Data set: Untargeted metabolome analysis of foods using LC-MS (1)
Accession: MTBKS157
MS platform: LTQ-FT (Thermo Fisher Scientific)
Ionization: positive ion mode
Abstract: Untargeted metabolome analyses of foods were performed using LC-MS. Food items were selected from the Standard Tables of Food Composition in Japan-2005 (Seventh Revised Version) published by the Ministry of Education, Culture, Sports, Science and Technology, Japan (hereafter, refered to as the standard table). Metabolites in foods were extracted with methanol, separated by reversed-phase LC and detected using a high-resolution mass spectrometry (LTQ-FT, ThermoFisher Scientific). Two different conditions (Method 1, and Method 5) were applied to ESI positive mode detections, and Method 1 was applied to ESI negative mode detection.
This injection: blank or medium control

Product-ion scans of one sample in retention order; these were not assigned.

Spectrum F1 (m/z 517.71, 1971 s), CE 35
peak_mz = { 461.17, 167.54, 135.92, 220.57, 437.89 };
intensity = { 100, 28, 26, 20, 14 };

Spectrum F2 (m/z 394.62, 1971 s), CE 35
peak_mz = { 377.59, 218.91, 324.74, 252.18 };
intensity = { 100, 98, 58, 41 };

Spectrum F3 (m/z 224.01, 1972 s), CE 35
peak_mz = { 182.92, 206.93, 187.88, 200.75, 179.22, 209.99 };
intensity = { 100, 58, 9, 2, 2, 2 };

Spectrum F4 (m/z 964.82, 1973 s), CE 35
peak_mz = { 904.82, 887.86, 489.64, 474.72 };
intensity = { 100, 65, 22, 18 };

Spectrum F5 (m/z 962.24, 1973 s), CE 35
peak_mz = { 934.53, 541.47 };
intensity = { 100, 22 };

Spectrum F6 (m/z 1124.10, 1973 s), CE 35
peak_mz = { 1070.61, 1035.45 };
intensity = { 100, 37 };

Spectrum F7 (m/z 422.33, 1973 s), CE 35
peak_mz = { 390.75, 294.40, 326.85, 363.22, 382.04, 406.78, 391.57, 236.79 };
intensity = { 100, 23, 12, 11, 11, 10, 9, 6 };

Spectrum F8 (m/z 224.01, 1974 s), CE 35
peak_mz = { 182.85, 207.19, 192.99, 196.19, 174.99, 189.09, 55.70 };
intensity = { 100, 30, 8, 7, 7, 3, 2 };

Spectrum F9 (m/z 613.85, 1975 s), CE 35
peak_mz = { 572.84, 602.28, 584.82, 586.78, 388.18, 597.37, 306.03, 427.18, 596.70, 322.95 };
intensity = { 100, 68, 52, 18, 17, 14, 13, 10, 9, 8 };

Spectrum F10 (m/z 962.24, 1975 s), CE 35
peak_mz = { 878.87, 918.68, 262.22 };
intensity = { 100, 38, 37 };

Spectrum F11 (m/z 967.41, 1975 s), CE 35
peak_mz = { 338.38 };
intensity = { 100 };

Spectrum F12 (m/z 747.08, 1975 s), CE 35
peak_mz = { 719.97, 624.04, 731.67, 657.88, 693.84, 566.39, 386.29 };
intensity = { 100, 48, 38, 24, 17, 7, 7 };

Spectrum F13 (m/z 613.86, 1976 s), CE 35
peak_mz = { 591.73, 560.97, 375.21, 571.59, 595.36, 572.88, 336.13, 569.87, 595.99 };
intensity = { 100, 98, 96, 42, 38, 29, 23, 19, 13 };

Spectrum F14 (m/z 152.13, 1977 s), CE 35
peak_mz = { 134.97 };
intensity = { 100 };

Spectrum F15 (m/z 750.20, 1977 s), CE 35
peak_mz = { 514.28 };
intensity = { 100 };

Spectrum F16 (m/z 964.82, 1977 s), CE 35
peak_mz = { 477.70, 518.45 };
intensity = { 100, 88 };

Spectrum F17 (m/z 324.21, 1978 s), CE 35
peak_mz = { 268.13, 212.03, 279.29 };
intensity = { 100, 6, 2 };

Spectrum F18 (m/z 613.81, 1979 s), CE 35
peak_mz = { 551.67 };
intensity = { 100 };

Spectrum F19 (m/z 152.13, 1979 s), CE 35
peak_mz = { 135.02, 133.90 };
intensity = { 100, 2 };

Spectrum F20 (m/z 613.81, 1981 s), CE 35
peak_mz = { 386.58, 584.16, 595.79, 422.64 };
intensity = { 100, 23, 23, 17 };

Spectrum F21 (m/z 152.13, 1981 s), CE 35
peak_mz = { 135.02, 130.99 };
intensity = { 100, 5 };

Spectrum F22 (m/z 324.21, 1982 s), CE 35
peak_mz = { 268.13 };
intensity = { 100 };

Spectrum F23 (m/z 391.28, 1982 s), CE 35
peak_mz = { 279.88, 149.07, 166.93, 278.73, 316.00, 260.50, 373.77, 261.14, 248.93, 375.50, 319.88 };
intensity = { 100, 99, 99, 43, 27, 22, 21, 13, 10, 10, 10 };

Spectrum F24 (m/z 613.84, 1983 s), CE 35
peak_mz = { 361.03 };
intensity = { 100 };

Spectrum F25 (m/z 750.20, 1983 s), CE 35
peak_mz = { 525.07, 245.45, 740.46, 329.88 };
intensity = { 100, 63, 49, 39 };

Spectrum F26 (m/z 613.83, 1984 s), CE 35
peak_mz = { 512.10, 600.06, 587.54 };
intensity = { 100, 57, 31 };

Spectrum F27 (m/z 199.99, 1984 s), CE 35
peak_mz = { 158.83, 74.17, 181.69, 171.90, 83.90, 79.93, 136.27, 94.02 };
intensity = { 100, 19, 19, 7, 6, 6, 5, 4 };

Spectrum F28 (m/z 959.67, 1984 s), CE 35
peak_mz = { 944.50, 485.22, 896.79 };
intensity = { 100, 77, 44 };

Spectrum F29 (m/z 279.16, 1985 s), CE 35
peak_mz = { 204.79, 261.26, 167.00, 148.84, 237.90, 199.12, 87.01, 146.92 };
intensity = { 100, 21, 17, 11, 8, 3, 3, 2 };

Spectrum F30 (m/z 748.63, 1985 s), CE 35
peak_mz = { 531.59, 739.04, 682.85, 636.37, 346.95, 688.44, 731.01, 585.06, 700.96, 367.15, 711.94, 448.43 };
intensity = { 100, 100, 98, 36, 34, 32, 31, 30, 29, 25, 24, 19 };

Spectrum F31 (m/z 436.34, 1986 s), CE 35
peak_mz = { 391.14, 330.89, 285.18, 396.22 };
intensity = { 100, 7, 4, 2 };

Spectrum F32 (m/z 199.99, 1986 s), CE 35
peak_mz = { 158.95, 142.04, 97.95, 157.51, 82.16, 121.20, 83.21, 156.17, 94.21 };
intensity = { 100, 7, 5, 4, 3, 3, 2, 2, 2 };

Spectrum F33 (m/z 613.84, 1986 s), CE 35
peak_mz = { 591.59, 583.91, 571.82, 521.20, 346.60 };
intensity = { 100, 82, 44, 35, 24 };

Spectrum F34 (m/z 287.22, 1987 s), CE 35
peak_mz = { 269.11, 227.66, 275.56, 252.15, 174.96, 224.61, 277.87, 179.21, 263.58, 246.11, 186.77, 222.80, 231.24, 258.79, 269.85, 250.73 };
intensity = { 100, 72, 68, 61, 56, 46, 44, 38, 34, 33, 24, 23, 18, 8, 8, 7 };

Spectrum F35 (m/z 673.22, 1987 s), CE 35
peak_mz = { 653.73, 364.53 };
intensity = { 100, 47 };

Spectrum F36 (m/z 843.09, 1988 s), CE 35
peak_mz = { 320.23, 388.27, 680.40, 736.83 };
intensity = { 100, 58, 48, 29 };

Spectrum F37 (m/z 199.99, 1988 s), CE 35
peak_mz = { 158.86, 177.00, 121.03, 110.89, 85.85, 112.89 };
intensity = { 100, 5, 4, 4, 3, 2 };

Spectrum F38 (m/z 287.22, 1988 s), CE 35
peak_mz = { 269.08, 259.51, 186.95, 221.10, 246.02, 199.26, 243.01, 188.94, 233.03, 245.09, 257.46, 138.17, 88.79, 224.93, 131.08 };
intensity = { 100, 29, 27, 26, 24, 19, 18, 11, 11, 10, 10, 10, 10, 9, 6 };

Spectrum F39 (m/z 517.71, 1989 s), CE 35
peak_mz = { 476.77, 508.68, 277.07 };
intensity = { 100, 66, 38 };

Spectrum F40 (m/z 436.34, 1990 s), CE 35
peak_mz = { 391.05, 389.98, 420.88, 279.31, 430.54, 418.85, 260.55, 286.09, 268.35, 337.22 };
intensity = { 100, 7, 4, 3, 3, 2, 2, 2, 2, 2 };

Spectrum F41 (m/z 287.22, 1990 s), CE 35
peak_mz = { 246.06, 243.74, 191.12, 198.95, 224.87, 133.89, 269.10, 124.61, 270.93 };
intensity = { 100, 75, 58, 49, 42, 31, 25, 25, 15 };

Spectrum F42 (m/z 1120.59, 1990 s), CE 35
peak_mz = { 990.01, 845.67, 974.09 };
intensity = { 100, 78, 8 };

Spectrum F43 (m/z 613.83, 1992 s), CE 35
peak_mz = { 551.49, 576.05, 237.43 };
intensity = { 100, 14, 8 };

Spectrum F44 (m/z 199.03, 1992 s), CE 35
peak_mz = { 157.85, 162.97, 97.03, 180.93, 110.98, 120.85, 82.94, 128.10, 95.13, 80.75, 97.86, 143.03, 84.89, 100.13, 71.79, 113.02, 83.95, 125.00 };
intensity = { 100, 59, 52, 45, 33, 33, 27, 25, 23, 22, 22, 16, 15, 12, 12, 11, 10, 9 };

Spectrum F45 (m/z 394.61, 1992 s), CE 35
peak_mz = { 385.45, 364.94, 363.66, 123.03, 336.79, 353.03, 347.95, 349.10, 145.00, 202.92, 278.30, 311.12 };
intensity = { 100, 91, 52, 40, 34, 31, 30, 25, 18, 15, 13, 10 };

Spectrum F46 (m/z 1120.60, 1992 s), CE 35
peak_mz = { 778.08 };
intensity = { 100 };

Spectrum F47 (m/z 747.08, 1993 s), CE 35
peak_mz = { 728.95 };
intensity = { 100 };

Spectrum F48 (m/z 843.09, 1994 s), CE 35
peak_mz = { 755.48, 720.00, 301.56 };
intensity = { 100, 89, 36 };

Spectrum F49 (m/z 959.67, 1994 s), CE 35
peak_mz = { 482.54, 382.05, 811.50 };
intensity = { 100, 88, 38 };

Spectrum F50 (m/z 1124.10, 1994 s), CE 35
peak_mz = { 1038.67, 1123.92 };
intensity = { 100, 80 };

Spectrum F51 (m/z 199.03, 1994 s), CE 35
peak_mz = { 158.03, 96.95, 181.04, 111.07, 134.81, 163.20, 110.06, 112.20, 81.08, 82.93, 143.12, 125.98, 79.87, 121.07, 124.87, 94.06, 156.33, 73.22 };
intensity = { 100, 93, 84, 42, 42, 34, 23, 23, 19, 19, 13, 13, 10, 10, 9, 9, 9, 9 };

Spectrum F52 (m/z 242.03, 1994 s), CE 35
peak_mz = { 200.91, 223.97, 220.84, 210.78, 205.28, 143.96, 232.43, 95.10, 218.99, 186.34, 197.87, 121.00, 178.96, 223.31, 128.96, 212.11, 110.07, 210.15 };
intensity = { 100, 22, 8, 7, 6, 6, 6, 6, 5, 5, 4, 4, 3, 2, 2, 2, 2, 2 };

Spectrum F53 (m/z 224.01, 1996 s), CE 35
peak_mz = { 182.90, 207.20, 206.58, 203.07, 200.47, 177.95, 138.99, 180.07 };
intensity = { 100, 74, 15, 12, 7, 4, 3, 2 };

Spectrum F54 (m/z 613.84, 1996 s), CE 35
peak_mz = { 605.23, 390.58, 437.31, 595.86, 515.42, 550.43, 570.95, 505.03, 471.34 };
intensity = { 100, 66, 48, 30, 27, 27, 16, 12, 12 };

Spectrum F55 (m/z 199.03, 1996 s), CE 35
peak_mz = { 157.65, 180.11, 97.02, 196.01, 181.08, 111.09, 107.06, 156.08, 94.93, 142.65, 158.35, 163.10, 121.00, 168.82, 122.82, 153.12, 82.97, 85.73 };
intensity = { 100, 85, 69, 68, 46, 40, 38, 34, 31, 27, 23, 22, 19, 19, 17, 15, 15, 12 };

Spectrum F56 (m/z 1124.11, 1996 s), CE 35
peak_mz = { 454.18 };
intensity = { 100 };

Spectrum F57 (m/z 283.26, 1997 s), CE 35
peak_mz = { 265.20, 247.33, 176.89, 225.28, 199.15, 133.08, 213.14, 240.30, 283.03, 109.19, 185.04, 111.22, 265.85, 137.12, 125.10, 241.61, 266.96, 238.98 };
intensity = { 100, 23, 18, 15, 8, 7, 7, 6, 5, 4, 4, 4, 4, 3, 2, 2, 2, 2 };

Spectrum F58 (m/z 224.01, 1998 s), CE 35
peak_mz = { 182.92, 207.12, 211.40, 193.05, 174.86, 177.97, 201.05, 208.27, 148.96 };
intensity = { 100, 44, 16, 13, 10, 9, 6, 5, 3 };

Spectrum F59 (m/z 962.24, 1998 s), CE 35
peak_mz = { 497.94 };
intensity = { 100 };

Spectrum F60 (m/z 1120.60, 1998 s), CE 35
peak_mz = { 989.68, 795.12 };
intensity = { 100, 12 };
